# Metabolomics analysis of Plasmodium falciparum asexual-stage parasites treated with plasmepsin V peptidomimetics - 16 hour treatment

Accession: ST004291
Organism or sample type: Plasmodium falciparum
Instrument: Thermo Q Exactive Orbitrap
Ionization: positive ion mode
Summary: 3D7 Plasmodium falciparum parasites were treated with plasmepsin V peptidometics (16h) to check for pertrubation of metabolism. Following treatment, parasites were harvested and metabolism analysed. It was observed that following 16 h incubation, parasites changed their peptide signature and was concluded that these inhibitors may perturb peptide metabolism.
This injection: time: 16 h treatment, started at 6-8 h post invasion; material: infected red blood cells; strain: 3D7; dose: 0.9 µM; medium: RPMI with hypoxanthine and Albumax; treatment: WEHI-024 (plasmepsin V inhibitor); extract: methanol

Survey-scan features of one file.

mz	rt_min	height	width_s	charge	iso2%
413.287	4.65	7.8e5	4	2	-
244.118	4.65	7.1e5	4	-	-
232.118	4.65	4.6e5	3	-	-
482.185	4.65	4.3e5	4	-	-
184.097	4.65	4.1e5	5	-	-
362.241	4.65	4.0e5	7	2	-
227.677	4.65	3.3e5	6	-	-
600.404	4.65	3.2e5	3	-	-
227.175	4.67	1.7e7	13	1	1
462.348	4.67	1.2e6	5	2	-
198.076	4.67	6.4e5	10	-	-
195.123	4.67	4.6e5	19	-	-
230.102	4.67	4.0e5	10	-	-
249.157	4.70	5.4e5	14	1	-
768.544	4.72	4.0e5	35	-	-
349.264	4.76	1.5e6	12	2	-
234.077	4.79	9.2e5	48	-	-
340.881	4.82	8.4e5	169	-	-
128.953	4.84	6.3e6	179	-	-
212.095	4.89	5.3e6	54	1	-
358.918	4.89	3.2e5	166	-	-
168.946	4.92	2.1e6	168	-	-
234.917	4.92	1.9e6	177	-	-
402.882	4.97	3.2e5	177	-	-
296.918	5.00	8.8e5	174	-	-
318.899	5.01	8.2e5	178	-	-
380.900	5.01	5.4e5	178	-	-
212.936	5.01	3.2e5	125	-	-
171.113	5.04	4.2e5	62	1	-
650.641	5.04	3.2e5	85	-	-
166.050	5.04	3.0e5	44	-	-
274.910	5.12	1.1e6	177	-	-
446.845	5.14	3.3e5	177	-	-
464.882	5.17	3.1e5	177	1	-
526.883	5.20	5.2e5	178	-	-
369.351	5.25	4.4e5	10	1	-
380.874	5.28	4.4e5	176	-	-
252.928	5.28	3.8e5	177	-	-
548.865	5.35	3.1e5	177	-	-
632.846	5.84	3.0e5	175	1	-
